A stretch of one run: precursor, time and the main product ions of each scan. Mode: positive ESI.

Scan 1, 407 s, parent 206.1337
M/Z|RA
102.0558|100
148.0859|39
169.1514|38
170.1271|54
188.1257|28

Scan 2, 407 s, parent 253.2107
M/Z|RA
97.1032|31
119.0847|33
123.1102|48
125.0954|47
133.1001|33
149.1204|45
161.1294|72
175.1495|40
179.1454|40
183.1189|46
187.9939|38
193.1655|49
193.1935|37
197.1543|46
217.1902|100
219.2002|57
220.1776|37
235.2095|83

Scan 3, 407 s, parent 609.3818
M/Z|RA
103.0748|9
133.0860|18
200.1039|10
227.1951|10
327.2248|8
351.2393|8
365.2426|9
457.1285|8
509.2568|8
510.4113|10
526.4431|10
531.3826|100
532.3896|17
570.3455|12
606.3995|21
606.8948|15
607.3752|14
607.4315|8

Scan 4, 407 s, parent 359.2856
M/Z|RA
95.0845|33
135.1190|29
139.1173|48
149.1308|31
157.1007|35
201.1642|43
205.1554|28
206.1600|35
228.1125|30
231.0392|37
252.0516|28
297.2567|30
303.2810|27
323.2695|30
334.2162|53
341.2784|100
342.2776|28
359.2887|57

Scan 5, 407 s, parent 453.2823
M/Z|RA
89.0577|33
95.0857|21
117.0868|22
133.0814|91
177.1100|23
183.1005|21
215.9849|24
232.1269|35
261.1757|19
298.1606|27
327.2218|30
351.1973|100
351.6859|18
352.1915|23
432.8101|24
435.2211|21
437.2239|29
451.3292|45

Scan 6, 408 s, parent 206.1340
M/Z|RA
76.0788|100
152.1029|45
170.1153|65
188.1270|85

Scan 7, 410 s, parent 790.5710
M/Z|RA
89.0595|22
103.0737|26
133.0874|100
175.0938|21
178.1175|24
221.1329|25
284.2232|22
321.2439|35
591.3650|32
593.0713|23
605.3353|24
617.3717|23
664.4727|25
707.4993|60
748.4062|22
787.4893|29
787.6174|22
788.4101|34

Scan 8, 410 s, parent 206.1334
M/Z|RA
97.0640|20
102.0576|34
121.1005|25
142.1145|36
143.1034|32
186.9583|31
188.1293|100
204.1271|17

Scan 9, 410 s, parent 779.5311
M/Z|RA
89.0605|68
113.0609|84
131.0717|93
133.0870|68
177.1098|79
210.1188|64
557.3055|75
562.2473|87
583.8682|69
666.9360|75
707.4888|65
721.3728|63
722.3996|75
765.6235|89
775.4038|72
775.5902|78
776.5189|81
776.5734|100

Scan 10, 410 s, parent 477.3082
M/Z|RA
111.1172|77
131.0666|59
145.0856|77
145.1253|63
161.1327|63
162.1169|91
193.1428|74
215.1986|80
220.0037|64
240.2216|93
252.0874|63
255.2423|80
259.1761|71
383.1281|97
431.1693|65
433.3143|71
474.3577|100
475.2324|64

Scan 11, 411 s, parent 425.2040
M/Z|RA
89.0605|77
171.1181|37
175.1035|32
177.1570|68
207.1714|30
209.0463|26
219.1766|45
223.1300|49
227.1295|32
235.0478|33
281.1419|50
350.1786|28
365.1491|27
365.1875|100
366.1922|49
387.2062|39
423.2812|28
423.3600|27

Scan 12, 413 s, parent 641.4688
M/Z|RA
89.0611|6
130.1040|4
133.0840|14
177.1093|6
183.1025|4
201.1071|5
213.2155|6
228.1174|5
265.1684|9
283.1645|4
309.1904|7
321.2401|4
353.2131|4
459.2799|100
460.2857|19
461.2822|7
559.4272|5
638.4014|6

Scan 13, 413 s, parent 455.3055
M/Z|RA
95.0829|27
159.1099|34
161.0997|44
177.1092|30
187.1585|34
236.1649|41
297.2237|27
309.2523|27
340.2584|52
346.2031|35
349.2688|31
374.3340|38
381.3148|29
397.2077|34
409.3056|40
411.0007|39
438.2988|37
455.3095|100

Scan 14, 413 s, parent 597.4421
M/Z|RA
87.0415|3
89.0596|6
133.0875|14
177.1105|18
193.0533|2
221.1382|7
227.1937|3
257.2481|2
309.1956|4
310.2025|3
371.2288|3
415.2533|100
416.2600|28
417.2586|4
471.3996|3
472.3623|3
515.3937|3
516.3874|3

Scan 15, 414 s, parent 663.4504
M/Z|RA
151.0733|68
165.0842|71
217.0942|72
228.1200|84
255.1913|67
263.1786|71
317.2067|66
325.2723|73
405.2580|80
421.1908|100
428.2205|67
479.1426|67
537.2862|82
543.1329|92
635.3954|60
660.5051|95
661.3824|92
661.4552|69

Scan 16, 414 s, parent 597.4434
M/Z|RA
89.0603|8
93.0441|5
131.1060|5
133.0842|15
177.1117|14
195.1187|5
221.1311|11
221.1688|5
296.2882|6
415.2521|100
416.2571|13
416.3167|6
417.2607|5
427.2039|5
503.2545|5
515.3920|8
516.3857|7
595.3933|10

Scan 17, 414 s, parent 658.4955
M/Z|RA
117.0941|76
132.0725|67
133.0851|71
134.0847|59
161.1151|59
175.1320|89
221.1392|100
291.2256|69
307.2012|64
325.2529|62
369.2258|79
373.2313|82
434.2699|64
484.7780|62
541.4160|61
591.3835|83
639.4245|74
656.4937|64

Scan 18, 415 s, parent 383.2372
M/Z|RA
105.0316|8
107.0708|100
187.0237|14
219.0288|12
267.0586|11
271.1022|9
303.2924|19
304.2686|10
304.2950|13
312.1257|10
313.1512|13
343.2383|6
350.2747|12
356.2062|8
363.3198|8
367.2685|11
381.3239|10
383.2401|20

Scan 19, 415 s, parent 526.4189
M/Z|RA
87.0441|3
89.0591|5
133.0866|24
175.0906|2
177.1139|8
239.1483|3
283.1765|5
309.1881|2
327.2008|100
327.2509|2
328.2044|13
469.1672|2
488.3301|2
509.4040|15
510.4063|7
523.5986|6
524.4000|3
524.5997|2

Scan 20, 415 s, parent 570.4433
M/Z|RA
89.0570|16
102.0619|8
133.0862|41
171.1748|7
177.1109|40
178.1198|8
227.1985|7
245.1395|6
265.1645|8
280.1931|7
327.1970|11
341.1224|7
371.2262|100
372.2309|14
493.4464|7
512.3794|6
531.1984|6
553.4460|14

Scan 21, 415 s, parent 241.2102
M/Z|RA
82.0723|7
85.0993|9
85.1082|11
95.0829|12
97.0640|14
107.0917|11
109.1013|10
110.1039|11
121.1143|9
129.0893|24
143.1064|22
149.1303|11
151.1507|9
157.1104|14
181.1601|15
205.1951|50
206.2038|21
223.2032|100

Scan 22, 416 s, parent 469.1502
M/Z|RA
89.0582|21
126.0975|22
127.0601|19
189.1334|17
228.1698|24
237.1281|24
272.1979|16
273.2440|22
283.1736|100
284.1755|49
284.2614|15
285.1804|23
323.7286|18
340.2367|16
365.2586|22
400.1358|27
463.3173|23
467.2983|45

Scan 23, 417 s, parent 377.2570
M/Z|RA
89.0572|28
123.1147|17
130.9966|14
133.0874|36
143.1059|22
195.1249|100
196.1311|14
213.0448|14
219.1676|24
234.0188|12
244.2436|4
247.9690|14
251.1852|20
257.1922|12
290.1410|7
296.2614|14
336.1653|7
375.3825|15

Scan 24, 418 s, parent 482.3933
M/Z|RA
103.0745|11
119.0805|11
133.0670|12
133.0863|28
147.1025|12
177.1124|14
227.1984|17
229.2173|18
259.2369|14
273.2436|13
283.1743|100
284.1808|16
416.1813|12
465.3776|47
479.3894|12
480.2870|12
480.3676|16
482.3995|17

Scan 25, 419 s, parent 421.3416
M/Z|RA
89.0578|10
127.1557|11
133.0811|23
145.0984|9
161.0868|9
169.1925|13
195.1234|10
203.1876|10
208.1198|12
239.1483|100
240.1516|10
240.1667|9
341.1827|9
341.2638|11
377.2033|11
382.1989|8
401.3089|8
418.2212|10

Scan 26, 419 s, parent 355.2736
M/Z|RA
87.0220|25
95.0828|22
99.0646|31
135.1151|28
181.1926|24
227.1836|23
263.0565|31
264.2387|45
273.2154|21
295.2761|22
301.7500|27
308.9124|33
313.2933|78
314.1428|33
331.3010|100
332.3039|44
340.2760|27
353.2243|24

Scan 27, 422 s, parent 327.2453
M/Z|RA
93.8555|10
100.0781|7
109.0970|7
127.1104|100
128.1122|9
155.1403|7
202.9770|6
237.2137|3
268.1620|7
281.2470|8
286.2806|10
325.1566|5

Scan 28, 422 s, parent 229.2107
M/Z|RA
97.0979|39
103.0757|81
106.0721|78
107.0678|66
117.0963|45
131.1063|27
140.1139|74
186.9583|51
187.1719|53
187.9841|56
211.2021|100

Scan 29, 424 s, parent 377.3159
M/Z|RA
89.0604|17
90.0580|12
107.0709|21
133.0827|58
136.1071|13
151.0906|21
177.1186|15
178.1211|14
195.1228|100
195.1505|11
195.2517|5
205.8614|5
227.2325|29
271.2625|8
314.1306|7
315.2839|10
318.2483|15
375.2892|12

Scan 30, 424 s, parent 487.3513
M/Z|RA
87.0786|20
214.1493|18
219.1210|26
233.1511|16
257.2466|14
283.1719|15
319.2391|14
355.2170|14
373.2141|14
391.3078|18
391.3366|21
433.0497|16
448.0739|15
455.3408|13
468.3058|16
485.1112|100
485.2025|19
485.3100|39

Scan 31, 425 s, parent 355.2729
M/Z|RA
97.0998|12
99.0642|8
113.0753|11
127.0925|13
127.1206|9
133.1014|9
153.1664|9
165.1616|10
234.2260|8
245.2251|13
263.2324|22
264.2449|10
301.2437|8
313.2943|17
331.3018|100
332.3040|28
333.3104|8
347.3598|8

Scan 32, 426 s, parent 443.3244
M/Z|RA
133.1028|81
150.9588|67
191.1371|100
202.1704|69
217.1920|51
301.2120|78
323.1491|45
340.2141|81
347.3211|55
373.1534|46
381.3078|52
394.1570|54
423.2821|47
423.3552|46
427.3090|54
427.3399|66
435.2451|50
441.3746|69

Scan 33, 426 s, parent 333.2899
M/Z|RA
85.0988|26
111.1340|12
125.1302|29
151.0943|100
168.8689|16
185.0243|15
221.2226|13
255.2966|20
288.1968|26
303.2317|14
313.2292|23
315.2322|12
326.0849|16
331.2249|18
333.2854|35

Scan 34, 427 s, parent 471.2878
M/Z|RA
89.0577|8
113.1308|4
123.0789|4
131.0667|5
133.0831|8
147.1026|3
177.0523|4
191.1645|4
195.1227|15
197.1351|3
228.1165|3
229.1838|3
275.1065|5
306.7645|3
309.1839|3
391.3401|100
392.3448|19
469.3460|3

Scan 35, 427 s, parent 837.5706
M/Z|RA
175.1050|25
255.2112|24
259.2365|31
298.9004|22
322.2424|25
346.0558|29
353.1634|24
382.2759|23
514.8401|23
515.2687|33
534.3308|22
576.3711|22
778.2142|25
833.5378|23
833.7003|32
834.5961|32
835.5907|100
835.6679|30

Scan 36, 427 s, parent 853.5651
M/Z|RA
173.1341|35
177.1166|22
219.1665|29
270.2182|22
327.2011|23
413.3171|20
507.3154|19
509.2402|34
515.2528|34
519.0602|20
534.3142|20
677.0169|30
793.5696|26
808.0049|32
849.6382|99
850.5864|34
850.6516|22
851.5743|100

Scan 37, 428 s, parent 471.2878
M/Z|RA
90.0640|7
113.1375|8
133.0835|16
143.1122|6
159.1113|6
169.0174|5
177.1133|14
195.1256|15
195.1481|6
283.1765|6
285.2750|11
309.1752|7
391.2992|6
391.3392|100
392.3362|20
451.3651|8
468.2999|6
469.2985|7

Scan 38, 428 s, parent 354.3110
M/Z|RA
82.9431|13
89.0428|11
113.0796|10
120.0498|10
154.0077|19
182.1856|13
208.8159|10
251.2747|12
268.2395|13
313.2881|43
315.2906|17
320.0218|15
331.3033|100
332.3008|47
338.3400|14
349.3083|19
350.3226|16
352.1668|10

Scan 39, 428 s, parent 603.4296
M/Z|RA
88.0833|61
101.0596|59
103.0741|61
171.1763|80
207.0033|59
224.1516|54
261.1172|68
263.1815|57
277.1805|55
289.1377|73
306.1347|72
315.1471|60
396.2553|58
399.2718|100
559.0222|55
600.4033|57
600.5029|84
601.4102|95

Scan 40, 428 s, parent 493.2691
M/Z|RA
101.0565|5
102.0667|5
113.1328|6
131.0692|5
131.1048|4
176.1154|4
181.0573|4
202.1302|5
227.1940|4
294.2284|5
330.2410|5
333.1921|5
413.3234|100
414.3220|22
460.3027|5
479.3989|5
491.2899|11
493.2713|7

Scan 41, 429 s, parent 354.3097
M/Z|RA
97.0431|9
113.0812|15
131.0840|13
147.0818|9
181.1891|11
184.9783|9
227.2107|12
229.0359|11
233.1705|9
313.2935|38
314.2923|18
321.3267|15
331.3003|100
332.3172|11
334.9995|10
336.6963|11
349.1682|11
352.1877|9

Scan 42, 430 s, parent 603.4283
M/Z|RA
80.9499|44
133.0902|37
232.0567|36
239.0834|59
241.1806|47
308.1568|45
343.2408|48
352.1729|38
457.3434|37
473.3079|37
475.3322|40
487.3060|45
523.3597|100
542.2451|38
563.3683|70
564.3788|59
588.4517|39
601.4879|44

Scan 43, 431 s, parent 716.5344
M/Z|RA
89.0620|21
133.0862|100
161.1176|14
173.1572|30
174.1548|18
175.1321|13
177.1138|70
178.1146|14
218.0838|16
221.1401|14
231.1987|19
269.1642|14
307.1757|13
415.2496|17
430.2596|12
503.3015|78
559.2997|13
713.9829|19

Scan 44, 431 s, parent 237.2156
M/Z|RA
122.1045|40
138.1298|59
149.1325|42
151.1489|34
164.8669|19
219.2097|100
220.2069|21

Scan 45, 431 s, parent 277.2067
M/Z|RA
80.9446|66
191.0903|90
191.9770|63
231.1407|85
236.0969|61
248.1326|100
255.9795|20
257.2449|38

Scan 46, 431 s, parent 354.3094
M/Z|RA
100.0636|14
101.0411|16
113.0783|15
129.0745|11
139.0748|18
169.0345|17
201.0273|13
228.1214|13
295.2633|13
295.2804|17
309.1321|13
313.2983|22
314.2914|12
329.1607|12
331.3023|100
332.3068|13
332.3349|15
352.2639|15

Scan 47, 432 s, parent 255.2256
M/Z|RA
93.0700|16
95.0852|29
125.0961|23
135.1161|20
139.1126|8
143.1036|15
149.1313|19
150.1374|12
163.1450|21
167.1375|7
181.1539|9
185.1545|10
195.1737|8
219.2113|48
220.2127|16
237.2208|100
237.7762|9
238.2258|10

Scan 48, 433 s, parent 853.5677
M/Z|RA
133.0881|82
193.1145|46
210.1198|46
329.2522|45
353.2628|71
454.2504|46
455.3194|49
489.2920|48
595.4467|51
646.3546|53
730.1379|52
849.6294|51
849.6677|46
850.5422|62
851.4926|45
851.5633|100
851.6185|69
851.6649|54

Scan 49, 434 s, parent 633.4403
M/Z|RA
133.0845|6
205.1506|5
243.2283|4
299.1954|7
301.7196|4
302.0165|4
304.2617|27
305.2985|4
353.2647|100
354.2662|9
394.2953|4
551.3820|4
553.3704|5
568.9104|4
630.5126|4
631.3543|7
631.4246|10
631.4636|5

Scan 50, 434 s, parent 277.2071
M/Z|RA
219.2103|6
233.1358|8
240.0390|5
254.1024|10
277.2108|100

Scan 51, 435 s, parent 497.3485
M/Z|RA
89.0555|15
129.0889|16
133.0871|38
177.1096|14
178.1626|28
225.2198|14
276.1315|22
283.1765|100
287.2617|15
299.1928|15
399.2796|17
441.2339|15
476.2793|17
477.3330|14
479.3955|31
494.2824|14
495.3020|23
495.3412|34

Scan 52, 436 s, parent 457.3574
M/Z|RA
107.0852|5
121.1006|6
135.1143|9
181.1204|4
189.1632|5
195.1353|4
201.1606|7
203.1806|7
215.1766|5
221.1886|4
223.1700|9
235.1704|5
236.1714|4
249.1857|7
421.3478|11
439.3553|49
440.3577|11
457.3594|100

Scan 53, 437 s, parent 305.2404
M/Z|RA
93.0692|6
108.0877|9
109.1038|6
110.1094|6
135.1165|24
150.0970|7
155.1077|7
163.1472|7
164.1499|6
173.1382|6
177.1659|11
203.1851|7
207.1324|6
225.2276|8
259.2400|100
260.2465|13
269.2223|12
287.2366|19

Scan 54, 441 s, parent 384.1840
M/Z|RA
133.0866|54
187.0360|46
213.1467|39
251.1698|42
259.0475|61
272.0688|100
272.0989|27
280.8359|58
291.2659|40
336.1596|33
339.2144|30
345.1641|41
347.2916|40
353.7462|51
361.2003|39
364.2996|27
365.3062|49
381.3299|51

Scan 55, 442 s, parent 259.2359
M/Z|RA
93.0692|4
97.0997|17
119.0832|4
131.0822|4
133.0984|5
135.1202|11
137.1315|8
149.1327|7
163.1461|25
164.1502|8
175.1455|6
177.1626|100
178.1660|22
189.1637|64
190.1640|9
198.1279|5
203.1784|23
207.1284|4

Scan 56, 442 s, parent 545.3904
M/Z|RA
113.0756|9
156.9511|8
166.0964|11
185.1542|8
205.1383|7
223.1586|9
263.0414|23
319.1037|50
320.1143|8
375.1707|79
376.1703|14
379.2746|8
387.2394|9
431.2309|25
485.3992|8
487.2952|100
488.3056|35
489.2746|8

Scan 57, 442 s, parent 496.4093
M/Z|RA
89.0604|11
127.1480|2
133.0871|10
140.0697|5
177.1114|7
215.2133|2
221.1346|2
248.1031|2
277.1588|3
283.1770|8
284.1757|6
285.2790|3
452.2151|2
454.2597|2
479.3939|100
479.4726|3
480.3999|24
481.3994|2

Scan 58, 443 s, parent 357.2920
M/Z|RA
95.0853|4
97.0985|5
109.0993|5
110.1108|3
121.1007|8
123.1159|5
125.1290|4
137.1290|4
139.1117|7
153.1275|4
165.1556|5
247.2412|15
265.2515|100
266.2579|12
305.2456|3
339.2884|58
340.2954|7
355.3268|7

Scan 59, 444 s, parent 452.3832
M/Z|RA
89.0597|9
119.0891|6
133.0904|7
153.1237|5
177.1132|6
193.1175|7
235.1537|5
239.1483|28
241.1479|7
285.2721|9
380.1256|9
395.2858|6
435.3666|100
436.3624|8
437.3801|10
450.2878|8
450.3795|5
452.3893|31

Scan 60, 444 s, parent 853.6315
M/Z|RA
89.0579|2
135.0760|2
369.2665|2
369.3022|4
379.2810|8
425.1532|2
441.2298|4
497.3612|12
498.3574|3
603.0570|3
641.1643|2
763.4738|2
780.5182|2
849.0706|2
850.0725|3
851.4608|2
851.6086|100
853.6198|13

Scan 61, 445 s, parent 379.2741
M/Z|RA
193.1122|25
195.0994|88
250.0817|58
251.1301|20
267.1071|92
277.1651|61
280.1161|86
311.1200|97
322.0840|89
338.3724|54
342.2735|82
360.2988|100
361.3284|44
365.3012|56
377.2122|60
377.2627|86

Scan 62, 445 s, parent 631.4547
M/Z|RA
327.2296|100
327.3108|1
328.2329|20
329.2332|3
345.2393|22
346.2446|5
347.2410|1
368.2537|17
369.2573|4
627.9427|1
631.4524|1

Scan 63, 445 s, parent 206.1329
M/Z|RA
102.0579|40
103.0714|37
150.0640|26
170.1154|33
170.7903|16
188.1287|100

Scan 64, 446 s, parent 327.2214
M/Z|RA
187.1619|4
268.2458|4
286.0409|4
291.2895|4
325.1834|2
325.2714|100
325.3650|3

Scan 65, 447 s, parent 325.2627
M/Z|RA
98.9854|50
139.1431|45
203.1832|68
219.2061|72
283.1623|99
285.3084|100
321.8975|14
323.1813|32

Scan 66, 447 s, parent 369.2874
M/Z|RA
147.1304|4
163.1519|3
185.1107|4
217.0650|6
243.0651|3
279.9548|2
287.2819|3
290.1535|4
307.2979|5
324.0346|4
327.2313|100
328.2336|22
345.2409|27
346.2453|8
349.8404|2
367.2802|81
367.7295|1

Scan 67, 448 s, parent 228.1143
M/Z|RA
141.9599|71
145.1225|99
145.9529|62
186.9484|80
211.1237|100

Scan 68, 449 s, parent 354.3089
M/Z|RA
99.0612|20
111.1180|7
127.0980|9
159.1023|10
244.2081|6
273.8524|7
289.2486|7
295.2747|12
308.1568|7
313.2919|13
314.2952|19
331.3004|100
331.3386|8
332.3036|22
333.2912|9
349.3170|6
352.2678|8
352.3172|7

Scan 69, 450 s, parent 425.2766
M/Z|RA
95.0492|72
137.1347|70
167.9842|74
189.0048|79
234.2238|100
298.2103|40
300.1353|83
348.1603|68
382.1890|36
383.1782|61
389.1375|86
389.1775|62
407.3500|57
408.3663|66
423.2502|38

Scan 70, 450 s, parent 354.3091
M/Z|RA
95.0134|5
99.0618|11
100.0649|6
101.0400|6
115.0556|6
117.0731|13
133.0782|5
141.1081|6
145.0978|6
147.0842|5
313.2913|20
314.2897|17
331.2999|85
332.3005|16
333.2965|8
334.2159|7
350.3023|5
354.3142|100

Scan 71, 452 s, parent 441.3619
M/Z|RA
95.0846|51
97.1004|32
107.0842|35
109.1013|41
121.0997|37
123.1154|29
149.1311|53
173.1302|27
179.1749|23
191.1796|100
193.1924|32
203.1796|64
205.1939|61
217.1930|35
249.1856|33
263.1985|29
361.3302|41
425.3757|45

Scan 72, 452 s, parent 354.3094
M/Z|RA
97.1001|15
98.0456|23
101.0418|45
131.0905|14
132.0918|19
142.1086|15
228.1139|19
251.2296|12
295.2802|17
296.2975|12
313.2921|35
314.2838|17
331.3010|100
332.2985|24
333.3048|17
333.3304|13
349.3094|18
352.3589|12

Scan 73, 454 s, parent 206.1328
M/Z|RA
149.1339|57
182.9495|67
188.1288|100

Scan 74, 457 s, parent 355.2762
M/Z|RA
97.1019|12
98.0439|12
99.0609|37
99.0811|13
101.0413|15
113.0783|30
147.0715|17
155.1389|26
183.1736|14
247.2110|13
251.2753|13
295.2807|17
297.2910|13
313.2884|48
314.2935|12
331.3019|100
332.3105|31
333.3022|21

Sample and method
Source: Homo sapiens
Mass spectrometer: maXis
Preparation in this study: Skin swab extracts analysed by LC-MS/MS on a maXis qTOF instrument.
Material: skin swab extract
Title: skin swabs
MassIVE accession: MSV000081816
